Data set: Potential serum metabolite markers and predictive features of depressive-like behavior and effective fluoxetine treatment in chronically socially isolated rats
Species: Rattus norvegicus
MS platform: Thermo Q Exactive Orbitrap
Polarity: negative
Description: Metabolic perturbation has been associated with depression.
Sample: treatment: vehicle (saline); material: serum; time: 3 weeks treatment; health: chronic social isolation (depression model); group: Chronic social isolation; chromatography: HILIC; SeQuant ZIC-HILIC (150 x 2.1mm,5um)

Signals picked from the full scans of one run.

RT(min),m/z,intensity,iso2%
12.95,199.0232,9.3e3,-
13.01,268.0859,1.5e5,-
13.01,72.9932,5.2e4,-
13.01,178.0729,3.7e4,-
13.01,89.0081,2.1e4,-
13.01,90.9340,1.6e4,-
13.01,150.9926,9.0e3,-
13.01,124.0164,8.9e3,-
13.06,233.0782,5.4e5,-
13.06,303.1308,3.5e5,-
13.06,296.0862,3.2e5,-
13.06,401.2153,2.9e5,-
13.06,549.1669,7.4e4,-
13.06,364.0739,6.9e4,-
13.06,282.0359,6.5e4,-
13.06,255.0599,5.8e4,-
13.06,266.0880,5.0e4,-
13.06,220.0079,3.5e4,-
13.06,432.0611,2.8e4,-
13.06,154.9485,2.0e4,-
13.06,94.0055,1.4e4,-
13.06,99.9267,1.3e4,-
13.06,250.0181,1.2e4,-
13.06,121.9453,1.2e4,-
13.06,164.0363,1.0e4,-
13.06,108.0468,9.8e3,-
13.06,173.9633,9.2e3,-
13.12,89.0468,6.5e4,-
13.12,262.9894,2.7e4,-
13.12,529.7547,1.8e4,-
13.12,245.0527,1.7e4,-
13.12,157.0376,1.2e4,-
13.12,77.0155,1.1e4,-
13.12,112.0054,8.7e3,-
13.12,214.0339,8.2e3,-
13.12,146.0259,7.8e3,-
13.17,129.0570,5.4e5,-
13.17,91.0293,3.1e5,-
13.17,86.0002,2.1e5,-
13.17,129.9769,8.9e4,-
13.17,89.0028,8.7e4,-
13.17,131.0474,6.8e4,-
13.17,146.9842,5.1e4,-
13.17,236.0779,4.8e4,-
13.17,360.9738,2.2e4,-
13.17,98.9078,1.7e4,-
13.17,142.9828,1.0e4,-
13.17,191.9946,9.1e3,-
13.17,306.9189,7.9e3,-
13.23,75.0090,4.9e5,-
13.23,149.9955,4.4e5,-
13.23,174.0027,3.6e5,-
13.23,134.8662,3.6e5,-
13.23,136.8643,1.5e5,-
13.23,293.0812,9.6e4,-
13.23,312.1299,3.5e4,-
13.23,258.9156,3.4e4,-
13.23,138.0319,3.2e4,-
13.23,104.9550,2.1e4,-
13.23,148.9810,1.9e4,-
13.23,394.8904,1.2e4,-
13.23,265.1040,1.2e4,-
13.23,176.8440,8.5e3,-
13.28,132.8690,5.2e5,-
13.28,89.0478,8.8e4,-
13.28,89.0042,3.8e4,-
13.28,362.8752,3.1e4,-
13.28,336.8587,2.6e4,-
13.28,126.8823,2.4e4,-
13.28,352.8537,2.3e4,-
13.28,164.8369,1.5e4,-
13.28,229.9374,1.2e4,-
13.28,164.0476,8.5e3,-
13.28,136.0163,7.9e3,-
13.28,299.9188,7.6e3,-
13.34,275.0317,5.5e5,-
13.34,61.9883,4.5e5,-
13.34,124.0086,1.7e5,-
13.34,343.0191,9.5e4,-
13.34,314.0186,8.6e4,-
13.34,89.0166,6.7e4,-
13.34,174.9569,5.4e4,-
13.34,242.0520,5.0e4,-
13.34,648.1995,4.9e4,-
13.34,336.1413,4.6e4,-
13.34,155.0473,4.1e4,-
13.34,135.9721,3.9e4,-
13.34,160.8430,3.9e4,-
13.34,162.8400,3.8e4,-
13.34,259.0130,3.6e4,-
13.34,205.0834,2.9e4,-
13.34,280.0284,2.3e4,-
13.34,258.0747,1.7e4,-
13.34,134.0008,1.5e4,-
13.34,132.0678,1.2e4,-
13.34,89.0096,1.2e4,-
13.34,308.9961,1.1e4,-
13.34,100.9345,1.0e4,-
13.34,208.9350,1.0e4,-
13.34,334.8800,9.0e3,-
13.39,101.0254,4.9e5,-
13.39,215.0334,8.0e4,47
13.39,286.1769,3.4e4,-
13.39,161.0230,1.5e4,-
13.39,306.9992,1.1e4,-
13.45,696.3269,1.3e5,-
13.45,666.3216,1.1e5,-
13.45,89.0472,8.8e4,-
13.45,260.0885,5.0e4,-
13.45,241.1308,2.0e4,-
13.45,197.9638,1.3e4,-
13.51,580.2784,2.9e5,-
13.51,89.0162,5.2e4,-
13.51,188.9870,4.0e4,-
13.51,89.0075,1.9e4,-
13.56,75.0090,4.7e5,-
13.56,89.0340,6.2e4,-
13.56,641.7937,5.7e4,-
13.56,129.0205,4.9e4,-
13.56,140.0112,1.0e4,-
13.56,109.0307,9.5e3,-
13.56,234.9549,9.1e3,-
13.62,61.9882,4.1e5,-
13.62,70.0916,2.1e4,-
13.62,337.0126,1.2e4,-
13.62,154.9972,1.1e4,-
13.62,97.0302,9.3e3,-
13.62,405.0004,7.9e3,-
13.67,775.3618,3.2e5,-
13.67,307.1147,3.7e4,-
13.67,119.9482,3.6e4,-
13.67,88.0412,1.4e4,-
13.67,70.1472,1.3e4,-
13.67,324.9239,1.1e4,-
13.67,136.0526,9.1e3,-
13.67,172.8686,8.1e3,-
13.67,130.9589,8.0e3,-
13.67,63.9925,7.4e3,-
13.73,146.9671,2.0e5,-
13.73,258.0387,9.0e4,-
13.73,292.9864,2.8e4,-
13.73,110.9866,1.8e4,-
13.73,244.0939,1.8e4,-
13.73,160.8979,1.8e4,-
13.73,326.9031,1.7e4,-
13.73,187.0087,1.7e4,-
13.73,428.9615,1.3e4,-
13.73,128.8793,1.0e4,-
13.73,119.0264,9.9e3,-
13.73,171.9872,7.7e3,-
13.73,78.9863,7.4e3,-
13.78,129.0570,4.8e5,-
13.78,71.0139,1.7e5,-
13.78,202.0840,8.3e4,-
13.78,180.0787,5.1e4,-
13.78,161.0577,5.0e4,-
13.78,136.0891,4.7e4,-
13.78,138.0319,3.0e4,-
13.78,89.0425,1.9e4,-
13.78,163.0160,7.0e3,-
13.84,157.0127,3.7e5,-
13.84,333.0593,2.2e5,-
13.84,185.1190,1.9e4,-
13.84,186.0464,8.7e3,-
13.84,194.0393,7.4e3,-
13.89,135.0311,3.4e5,-
13.89,159.8704,2.4e4,-
13.89,78.9575,2.3e4,-
13.89,188.0571,8.5e3,-
13.95,559.2037,3.5e5,-
13.95,370.0883,3.0e5,-
13.95,346.1271,2.3e5,-
13.95,71.0139,1.9e5,-
13.95,356.0986,6.0e4,-
13.95,75.5269,4.3e4,-
13.95,448.0313,3.4e4,-
13.95,163.9092,2.4e4,-
13.95,402.0256,2.4e4,-
13.95,171.0073,2.3e4,-
13.95,186.9236,2.0e4,-
13.95,83.0144,1.4e4,-
13.95,199.0231,1.3e4,-
13.95,117.9300,1.3e4,-
13.95,77.0156,1.2e4,-
13.95,386.0625,1.1e4,-
13.95,225.0561,1.0e4,-
13.95,210.0706,9.6e3,-
13.95,192.9333,8.9e3,-
14.00,201.0387,5.5e5,-
14.00,129.0570,5.2e5,-
14.00,91.0293,3.0e5,-
14.00,155.8752,1.7e5,-
14.00,292.0722,9.7e4,-
14.00,89.0474,9.2e4,-
14.00,627.1912,8.1e4,-
14.00,157.8731,7.9e4,-
14.00,319.0911,6.0e4,-
14.00,89.0344,5.7e4,-
14.00,168.0440,5.6e4,-
14.00,89.0148,5.3e4,-
